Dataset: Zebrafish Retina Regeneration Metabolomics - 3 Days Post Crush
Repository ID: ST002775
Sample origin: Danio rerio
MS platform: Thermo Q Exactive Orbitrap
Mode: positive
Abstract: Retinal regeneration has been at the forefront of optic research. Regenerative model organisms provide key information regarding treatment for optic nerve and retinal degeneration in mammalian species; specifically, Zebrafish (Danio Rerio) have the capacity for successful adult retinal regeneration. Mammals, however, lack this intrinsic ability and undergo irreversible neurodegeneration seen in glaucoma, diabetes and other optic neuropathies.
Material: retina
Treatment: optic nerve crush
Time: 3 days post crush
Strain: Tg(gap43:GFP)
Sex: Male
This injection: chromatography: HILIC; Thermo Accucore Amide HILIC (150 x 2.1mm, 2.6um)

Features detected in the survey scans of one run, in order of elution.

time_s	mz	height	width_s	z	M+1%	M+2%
537	198.087	2.3e5	18	-	-	-
537	124.097	2.1e5	311	-	-	-
537	212.103	1.4e5	22	-	-	-
538	603.023	1.8e5	6	-	-	-
539	405.009	5.8e5	6	-	-	-
539	112.051	1.7e5	9	-	-	-
540	191.147	6.7e5	263	-	-	-
541	489.114	2.4e6	10	1	17	3
541	511.096	5.3e5	9	1	15	-
541	177.123	2.7e5	31	-	-	-
541	177.106	2.4e5	19	-	-	-
542	246.181	1.7e5	8	-	-	-
542	202.064	1.3e5	15	-	-	-
543	307.083	2.7e6	9	2	21	-
543	344.059	4.4e5	30	-	-	-
543	308.081	2.5e5	9	2	30	-
543	484.116	2.0e5	6	-	-	-
543	245.061	1.5e5	10	-	-	-
544	635.141	1.3e6	6	1	24	9
544	657.123	2.5e5	7	1	22	-
544	168.077	1.7e5	19	-	-	-
544	147.076	1.3e5	10	-	-	-
544	164.092	1.3e5	17	-	-	-
545	156.080	6.5e5	5	-	-	-
545	332.095	2.6e5	28	-	-	-
545	130.050	1.6e5	14	-	-	-
547	651.106	2.1e5	14	1	24	-
547	487.213	1.3e5	4	-	-	-
549	326.056	3.2e5	18	2	21	-
549	240.029	2.0e5	23	-	-	-
550	345.030	1.6e5	19	-	-	-
555	167.013	3.0e6	34	1	5	-
555	255.944	4.6e5	26	-	-	-
555	177.958	4.4e5	64	-	-	-
555	208.039	2.6e5	39	-	-	-
555	273.954	2.2e5	25	-	-	-
555	218.984	1.7e5	58	-	-	-
555	284.899	1.5e5	32	-	-	-
555	250.939	1.3e5	26	-	-	-
557	266.889	1.4e5	32	-	-	-
